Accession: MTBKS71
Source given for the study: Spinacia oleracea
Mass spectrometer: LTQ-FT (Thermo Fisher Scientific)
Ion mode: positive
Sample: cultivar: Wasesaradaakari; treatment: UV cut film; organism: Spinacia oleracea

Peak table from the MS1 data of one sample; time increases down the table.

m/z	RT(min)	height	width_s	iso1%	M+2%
439.358	40.46	1.7e4	29	37	-
614.265	40.46	1.4e4	8	-	-
789.761	40.46	1.2e4	7	-	-
812.420	40.46	1.0e4	37	-	-
691.061	40.49	2.1e4	22	-	-
789.780	40.49	1.7e4	22	-	-
239.146	40.51	2.2e4	6	-	-
309.998	40.51	1.7e4	6	-	-
541.274	40.51	8.7e3	13	-	-
1270.691	40.54	2.6e4	13	78	35
691.074	40.54	2.1e4	6	-	-
614.287	40.54	2.0e4	6	-	-
794.406	40.54	1.8e4	24	33	-
789.796	40.54	1.6e4	34	-	-
159.433	40.54	1.5e4	8	-	-
1049.061	40.54	1.3e4	13	82	-
1382.099	40.54	1.3e4	25	-	-
460.719	40.54	1.1e4	13	-	-
394.903	40.54	9.7e3	11	-	-
425.280	40.54	9.4e3	8	-	-
239.149	40.54	8.2e3	10	-	-
1159.662	40.57	2.2e4	13	141	-
552.864	40.57	1.8e4	34	-	-
1105.699	40.57	1.3e4	23	-	-
1086.569	40.57	1.2e4	13	55	-
541.617	40.57	1.1e4	12	-	-
614.265	40.59	2.3e4	10	-	-
552.842	40.59	2.1e4	8	-	-
308.001	40.59	1.9e4	24	-	-
502.584	40.59	1.5e4	10	-	-
394.890	40.59	1.5e4	13	-	-
425.267	40.59	1.3e4	18	-	-
368.566	40.59	9.7e3	8	-	-
691.085	40.62	2.0e4	8	-	-
552.875	40.62	1.6e4	15	-	-
460.729	40.62	9.1e3	15	-	-
614.300	40.65	2.0e4	14	-	-
309.998	40.65	1.7e4	34	-	-
394.909	40.65	1.4e4	19	-	-
763.497	40.65	1.4e4	52	30	-
502.610	40.65	1.3e4	15	-	-
599.411	40.68	2.0e4	12	44	-
304.640	40.71	8.8e3	93	-	-
992.609	40.71	8.1e3	12	67	-
236.184	40.74	2.4e4	27	-	-
1123.599	40.77	2.4e4	11	71	30
353.269	40.77	2.2e4	11	18	-
1046.665	40.77	1.2e4	7	-	-
1382.105	40.77	1.2e4	15	-	-
394.905	40.77	1.1e4	9	-	-
1067.572	40.77	1.1e4	11	106	-
864.433	40.77	8.5e3	11	48	-
552.854	40.80	1.7e4	20	-	-
368.573	40.80	8.2e3	13	-	-
552.868	40.86	1.5e4	7	-	-
460.723	40.86	1.4e4	29	-	-
449.267	40.86	1.1e4	46	-	-
762.493	40.89	2.8e4	72	-	-
614.277	40.89	1.8e4	20	-	-
1263.668	40.95	1.7e4	11	73	-
637.381	40.98	1.4e4	13	30	-
677.373	40.98	1.3e4	11	35	-
1137.610	40.98	1.1e4	13	83	-
1326.806	40.98	8.1e3	9	-	-
236.184	41.02	2.6e4	19	-	-
786.494	41.02	1.3e4	43	-	-
381.036	41.02	1.2e4	111	-	-
691.103	41.05	2.0e4	11	-	-
308.001	41.05	1.8e4	13	-	-
614.316	41.05	1.8e4	15	-	-
552.882	41.05	1.6e4	25	-	-
789.823	41.05	1.5e4	17	-	-
394.920	41.05	1.1e4	9	-	-
425.298	41.05	1.1e4	13	-	-
715.576	41.08	2.6e4	394	-	-
378.030	41.08	8.2e3	9	-	-
614.300	41.11	1.6e4	24	-	-
789.810	41.11	1.2e4	26	-	-
502.616	41.11	8.4e3	11	-	-
350.117	41.17	2.7e4	95	18	-
681.407	41.20	1.1e4	11	-	-
460.723	41.29	1.3e4	19	-	-
368.579	41.29	9.5e3	23	-	-
553.279	41.33	2.3e4	16	31	-
1382.108	41.33	1.4e4	17	-	-
171.776	41.33	1.4e4	10	-	-
394.910	41.33	1.3e4	34	-	-
546.365	41.33	1.2e4	12	-	-
1011.629	41.36	2.9e4	8	69	-
677.376	41.36	2.9e4	10	30	-
864.434	41.36	2.9e4	18	54	16
585.376	41.36	2.5e4	12	45	-
691.074	41.36	2.4e4	18	-	-
614.291	41.36	2.3e4	21	-	-
537.305	41.36	1.9e4	18	30	-
171.777	41.36	1.7e4	6	-	-
552.864	41.36	1.7e4	21	-	-
789.796	41.36	1.7e4	21	-	-
502.602	41.36	1.2e4	21	-	-
257.664	41.36	9.9e3	12	-	-
502.582	41.36	8.4e3	23	-	-
1067.574	41.39	2.4e4	16	132	-
1051.622	41.39	2.4e4	12	63	-
1133.746	41.39	1.7e4	98	46	-
890.357	41.39	1.5e4	14	42	78
599.392	41.39	1.4e4	14	-	-
425.282	41.39	1.2e4	25	-	-
1254.841	41.39	1.1e4	16	57	-
1296.888	41.39	9.1e3	16	89	-
1324.732	41.39	8.8e3	8	137	-
789.777	41.43	1.9e4	18	-	-
921.399	41.43	1.4e4	41	-	-
394.897	41.43	1.4e4	41	-	-
1382.081	41.43	1.3e4	38	-	-
378.030	41.43	9.8e3	33	41	40
423.275	41.46	2.6e4	10	21	51
614.276	41.46	2.3e4	12	-	-
691.058	41.46	2.3e4	10	-	-
552.851	41.46	2.0e4	14	-	-
502.589	41.46	1.4e4	26	-	-
460.708	41.46	1.2e4	22	-	-
1105.669	41.46	1.1e4	15	-	-
394.894	41.46	1.1e4	28	-	-
368.570	41.46	9.0e3	12	-	-
1126.692	41.46	7.9e3	36	-	-
236.184	41.56	2.8e4	24	-	-
308.001	41.56	2.2e4	25	13	-
691.047	41.56	1.5e4	10	-	-
614.266	41.56	1.4e4	22	-	-
541.276	41.56	9.2e3	18	96	-
552.843	41.58	1.3e4	10	-	-
789.767	41.58	1.2e4	10	-	-
425.267	41.58	9.6e3	24	-	-
551.854	41.58	9.3e3	12	63	-
350.117	41.61	2.7e4	31	-	-
595.289	41.61	1.3e4	17	42	-
308.001	41.67	2.2e4	13	-	-
460.712	41.67	1.1e4	37	-	-
291.707	41.69	2.4e4	11	31	-
552.861	41.69	1.8e4	11	-	-
789.788	41.69	1.7e4	11	-	-
394.903	41.69	1.3e4	10	-	-
425.278	41.69	1.3e4	11	-	-
460.717	41.69	1.2e4	11	-	-
615.405	41.69	9.5e3	24	52	-
368.575	41.69	9.0e3	10	-	-
599.411	41.72	2.7e4	13	45	-
691.070	41.72	2.2e4	11	-	-
614.289	41.72	1.9e4	15	-	-
921.415	41.72	1.3e4	16	-	-
1105.686	41.72	1.3e4	15	-	-
502.600	41.72	1.3e4	13	-	-
425.282	41.72	8.1e3	10	-	-
309.998	41.75	1.9e4	61	18	-
633.416	41.75	1.0e4	11	-	-
789.775	41.80	1.5e4	16	-	-
492.310	41.80	1.1e4	12	-	-
315.094	41.80	1.1e4	9	-	-
405.207	41.80	8.9e3	348	-	-
921.376	41.86	8.2e3	9	-	-
681.407	41.95	2.7e4	18	43	-
698.434	41.95	1.7e4	18	31	-
789.803	41.98	1.4e4	23	-	-
551.854	41.98	1.1e4	64	-	-
460.724	41.98	9.0e3	17	-	-
308.001	42.01	1.8e4	16	-	-
744.556	42.01	1.3e4	275	-	-
394.906	42.04	1.2e4	10	-	-
1382.116	42.04	1.2e4	24	-	-
460.720	42.04	1.1e4	9	-	-
425.281	42.04	1.1e4	16	-	-
614.292	42.07	1.8e4	19	-	-
502.604	42.07	1.1e4	26	-	-
213.148	42.07	1.0e4	10	-	-
614.303	42.10	1.6e4	9	-	-
236.184	42.15	2.2e4	10	-	-
552.850	42.15	1.8e4	8	-	-
394.893	42.15	1.4e4	22	-	-
425.268	42.15	1.3e4	10	-	-
502.592	42.15	1.3e4	15	-	-
1128.618	42.18	1.7e4	13	73	-
552.872	42.18	1.3e4	20	-	-
502.609	42.18	1.1e4	24	-	-
394.913	42.18	9.3e3	19	-	-
308.001	42.21	2.0e4	21	-	-
1105.674	42.21	1.2e4	12	-	-
309.998	42.24	2.3e4	8	-	-
394.897	42.24	1.2e4	10	-	-
425.273	42.24	1.1e4	10	-	-
368.571	42.24	8.3e3	15	-	-
614.302	42.27	1.4e4	5	-	-
541.616	42.27	1.2e4	66	-	-
504.310	42.32	1.1e4	14	-	-
541.282	42.35	2.4e4	16	-	-
236.184	42.41	2.6e4	24	-	-
522.284	42.41	1.2e4	15	24	-
425.281	42.41	1.0e4	21	-	-
614.295	42.44	1.7e4	7	-	-
552.867	42.44	1.5e4	7	-	-
921.425	42.44	1.2e4	11	-	-
394.905	42.44	1.1e4	15	-	-
460.725	42.44	9.3e3	14	-	-
425.286	42.47	9.7e3	28	-	-
614.283	42.53	1.8e4	20	-	-
691.066	42.53	1.6e4	7	-	-
789.787	42.53	1.5e4	9	-	-
1105.688	42.53	1.0e4	13	-	-
552.858	42.56	1.6e4	23	-	-
921.417	42.56	1.1e4	26	-	-
394.900	42.56	1.1e4	27	-	-
502.599	42.56	1.1e4	21	-	-
614.269	42.59	1.4e4	7	-	-
425.265	42.59	8.5e3	9	-	-
691.049	42.62	1.5e4	12	-	-
789.767	42.62	1.1e4	12	-	-
502.585	42.62	9.1e3	9	-	-
691.070	42.62	8.2e3	7	-	-
691.089	42.71	2.2e4	17	-	-
614.306	42.71	2.2e4	10	-	-
552.877	42.71	1.9e4	10	-	-
789.816	42.71	1.8e4	17	-	-
394.914	42.71	1.4e4	12	-	-
425.292	42.71	1.4e4	12	-	-
460.732	42.71	1.4e4	10	-	-
502.615	42.71	1.3e4	10	-	-
921.445	42.71	1.3e4	15	-	-
1382.136	42.71	1.2e4	17	-	-
368.587	42.71	9.9e3	10	-	-
614.318	42.77	1.9e4	8	-	-
309.998	42.77	1.7e4	8	-	-
552.887	42.77	1.5e4	8	-	-
502.625	42.77	1.3e4	8	-	-
425.299	42.77	1.2e4	8	-	-
394.921	42.77	1.1e4	10	-	-
460.740	42.77	1.0e4	8	-	-
1235.861	42.79	2.0e4	15	70	-
227.149	42.79	1.3e4	8	-	-
1193.813	42.79	9.9e3	12	44	-
761.646	42.79	8.3e3	117	-	-
151.433	42.82	2.3e4	10	-	-
1037.062	42.82	1.5e4	13	118	-
1360.870	42.82	1.5e4	10	72	-
454.303	42.82	1.2e4	12	-	-
1105.703	42.82	1.1e4	15	-	-
691.074	42.85	1.8e4	22	-	-
1062.569	42.85	1.3e4	15	54	24
761.590	42.85	8.0e3	116	-	-
236.184	42.88	2.2e4	22	-	-
394.896	42.88	1.5e4	15	-	-
425.272	42.88	1.4e4	17	-	-
460.710	42.88	1.3e4	14	-	-
691.046	42.91	1.8e4	7	-	-
614.263	42.91	1.6e4	14	-	-
789.761	42.91	1.4e4	17	-	-
394.890	42.91	1.1e4	17	-	-
921.380	42.91	1.0e4	10	-	-
425.265	42.91	9.5e3	14	-	-
1105.670	42.93	1.1e4	14	-	-
502.584	42.93	1.0e4	17	-	-
460.703	42.93	9.2e3	14	-	-
236.184	42.99	2.4e4	25	-	-
552.849	43.02	1.7e4	17	-	-
502.592	43.02	1.3e4	14	-	-
260.170	43.08	1.1e4	7	30	-
789.779	43.10	1.7e4	22	-	-
921.404	43.10	1.3e4	22	-	-
691.060	43.13	2.2e4	24	-	-
308.001	43.13	2.1e4	50	18	-
614.277	43.13	2.1e4	25	-	-
552.856	43.13	1.7e4	12	-	-
394.898	43.13	1.4e4	10	-	-
502.595	43.13	1.4e4	7	-	-
425.275	43.13	1.2e4	23	-	-
460.713	43.13	1.2e4	7	-	-
1105.685	43.13	1.1e4	13	-	-
368.570	43.13	1.0e4	27	-	-
1039.677	43.16	2.8e4	10	69	18
480.309	43.16	2.2e4	13	25	-
260.170	43.16	2.0e4	12	-	-
173.450	43.16	1.2e4	12	-	-
1301.908	43.16	1.1e4	15	82	-
614.285	43.19	2.0e4	17	-	-
502.602	43.19	1.4e4	7	-	-
425.280	43.19	1.4e4	7	-	-
394.903	43.19	1.4e4	19	-	-
368.577	43.19	9.9e3	8	-	-
236.184	43.24	2.1e4	15	-	-
691.053	43.24	1.8e4	15	-	-
502.587	43.24	1.1e4	10	-	-
378.030	43.24	8.0e3	27	-	-
614.271	43.27	1.7e4	13	-	-
425.267	43.27	1.0e4	15	-	-
541.282	43.30	2.0e4	18	-	-
309.998	43.33	1.7e4	24	16	36
1141.661	43.33	1.3e4	122	-	-
552.867	43.38	1.3e4	14	-	-
789.805	43.38	1.1e4	12	-	-
308.001	43.42	1.9e4	11	-	-
701.513	43.42	8.3e3	32	-	-
691.095	43.44	1.8e4	7	-	-
614.308	43.44	1.7e4	7	-	-
552.878	43.44	1.4e4	7	-	-
789.818	43.44	1.3e4	13	-	-
502.617	43.44	1.1e4	9	-	-
552.851	43.47	1.2e4	18	-	-
742.531	43.47	9.5e3	138	-	-
1391.851	43.50	9.3e3	188	-	-
308.001	43.53	2.0e4	20	-	-
552.843	43.53	1.1e4	7	-	-
1105.674	43.53	1.0e4	11	-	-
1382.078	43.57	9.5e3	11	-	-
541.282	43.62	2.4e4	31	-	-
921.411	43.62	9.1e3	14	-	-
782.544	43.65	1.3e4	346	-	-
614.304	43.68	1.2e4	18	-	-
382.030	43.68	8.2e3	57	-	-
691.092	43.71	1.3e4	15	-	-
691.072	43.75	1.9e4	54	-	-
614.294	43.75	1.9e4	18	-	-
789.803	43.75	1.4e4	13	-	-
502.607	43.75	1.1e4	22	-	-
425.281	43.75	1.1e4	24	-	-
1382.115	43.75	9.9e3	14	-	-
425.287	43.78	8.6e3	20	-	-
311.995	43.78	8.2e3	29	-	-
309.998	43.84	2.0e4	20	-	-
789.788	43.84	1.4e4	36	-	-
394.903	43.84	1.3e4	35	-	-
502.599	43.84	1.1e4	26	-	-
425.276	43.84	9.9e3	16	-	-
236.184	43.87	2.2e4	7	-	-
614.272	43.87	1.7e4	11	-	-
789.770	43.87	1.6e4	24	-	-
747.519	43.87	9.2e3	80	-	-
517.338	43.93	1.1e4	13	-	-
1390.848	43.93	9.7e3	157	-	-
502.585	43.93	9.5e3	9	-	-
350.117	43.99	2.8e4	227	-	-
614.294	43.99	1.6e4	16	-	-
691.078	43.99	1.5e4	11	-	-
381.036	43.99	1.1e4	107	-	-
534.365	43.99	8.8e3	13	-	-
308.001	44.02	2.3e4	24	-	-
309.998	44.02	2.0e4	30	-	-
236.184	44.05	2.4e4	30	-	-
691.052	44.05	1.9e4	17	-	-
614.273	44.05	1.9e4	7	-	-
552.844	44.05	1.7e4	11	-	-
502.591	44.05	1.3e4	37	-	-
1105.661	44.05	1.1e4	24	-	-
368.568	44.05	8.2e3	22	-	-
394.910	44.08	9.9e3	13	-	-
614.267	44.14	1.4e4	11	-	-
551.855	44.24	1.1e4	104	-	-
552.852	44.27	1.3e4	25	-	-
394.904	44.33	1.2e4	34	-	-
502.600	44.33	1.2e4	21	-	-
789.779	44.40	1.2e4	8	-	-
691.090	44.43	1.8e4	19	-	-
394.913	44.43	1.3e4	25	-	-
502.613	44.43	1.1e4	21	-	-
425.291	44.43	1.0e4	21	-	-
673.530	44.43	8.1e3	81	-	-
614.268	44.46	1.3e4	11	-	-
754.576	44.52	1.0e4	222	-	-
381.036	44.52	9.8e3	61	-	-
460.723	44.52	9.4e3	10	-	-
1167.691	44.52	8.6e3	60	75	-
468.309	44.56	1.3e4	15	-	-
541.616	44.56	9.9e3	56	-	-
1322.831	44.59	1.5e4	50	-	-
614.310	44.59	1.4e4	13	-	-
552.879	44.59	1.2e4	13	-	-
921.454	44.59	9.5e3	10	-	-
357.276	44.59	8.7e3	61	-	-
614.320	44.59	8.6e3	12	-	-
714.531	44.62	1.4e4	67	56	-
785.580	44.62	8.4e3	10	-	-
691.073	44.65	1.8e4	42	-	-
1167.190	44.65	8.5e3	33	-	-
771.575	44.68	1.8e4	323	-	-
614.295	44.68	1.7e4	29	-	-
552.864	44.68	1.5e4	19	-	-
673.482	44.68	1.4e4	331	-	-
308.001	44.75	2.6e4	46	-	-
552.850	44.75	1.4e4	23	-	-
502.586	44.75	1.1e4	10	-	-
425.268	44.75	1.1e4	12	-	-
1323.833	44.75	1.0e4	65	-	-
921.393	44.75	9.5e3	10	-	-
691.043	44.78	1.4e4	8	-	-
614.265	44.78	1.3e4	12	-	-
552.840	44.78	1.2e4	10	-	-
394.888	44.78	8.4e3	23	-	-
1105.703	44.81	1.2e4	44	-	-
502.605	44.81	1.2e4	25	-	-
696.543	44.84	1.0e4	58	66	-
460.715	44.88	9.3e3	23	-	-
691.082	44.91	1.6e4	8	-	-
614.298	44.91	1.4e4	12	-	-
